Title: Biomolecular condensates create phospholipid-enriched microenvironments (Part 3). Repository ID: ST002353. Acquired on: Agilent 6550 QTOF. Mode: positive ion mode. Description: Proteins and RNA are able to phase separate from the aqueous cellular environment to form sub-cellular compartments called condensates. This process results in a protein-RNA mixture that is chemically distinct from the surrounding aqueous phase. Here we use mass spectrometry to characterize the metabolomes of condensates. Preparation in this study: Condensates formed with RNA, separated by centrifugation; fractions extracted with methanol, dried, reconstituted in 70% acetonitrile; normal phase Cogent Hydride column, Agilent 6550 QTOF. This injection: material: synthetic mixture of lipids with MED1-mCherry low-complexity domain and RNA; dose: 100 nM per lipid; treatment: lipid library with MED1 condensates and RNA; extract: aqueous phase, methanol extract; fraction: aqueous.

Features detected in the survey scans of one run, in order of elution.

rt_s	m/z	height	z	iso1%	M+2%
477	270.156	3.2e4	-	-	-
477	441.296	2.1e4	-	-	-
477	133.105	1.6e4	-	-	-
477	368.254	1.4e4	-	-	-
478	253.130	3.8e4	-	-	-
478	128.057	2.1e4	-	-	-
478	323.135	1.6e4	-	-	-
479	259.131	1.7e4	-	-	-
480	422.091	4.4e4	-	-	-
481	369.242	1.6e4	-	-	-
482	736.433	2.8e4	-	-	-
484	236.096	1.5e4	-	-	-
484	335.330	1.5e4	-	-	-
486	301.140	3.3e4	-	-	-
486	711.506	2.1e4	2	77	-
489	144.066	2.5e4	-	-	-
490	102.055	5.2e4	-	-	-
490	441.296	2.6e4	-	-	-
491	456.296	5.1e4	-	-	-
491	408.275	4.2e4	-	-	-
492	747.535	3.1e4	2	81	-
494	609.147	1.4e4	-	-	-
496	122.095	2.0e4	-	-	-
497	240.232	2.1e4	-	-	-
499	316.083	2.1e4	-	-	-
502	177.088	3.2e4	-	-	-
502	733.519	1.3e4	-	-	-
503	226.129	5.1e4	-	-	-
503	168.102	1.5e4	-	-	-
505	297.155	1.9e4	-	-	-
505	780.459	1.8e4	-	-	-
506	314.182	4.9e4	-	-	-
506	391.019	3.5e4	-	-	-
508	249.109	2.8e4	-	-	-
509	769.548	2.1e4	2	81	-
509	146.045	1.7e4	-	-	-
510	192.051	4.4e4	-	-	-
512	315.259	1.8e4	-	-	-
512	271.186	1.5e4	-	-	-
513	415.212	2.1e4	-	-	-
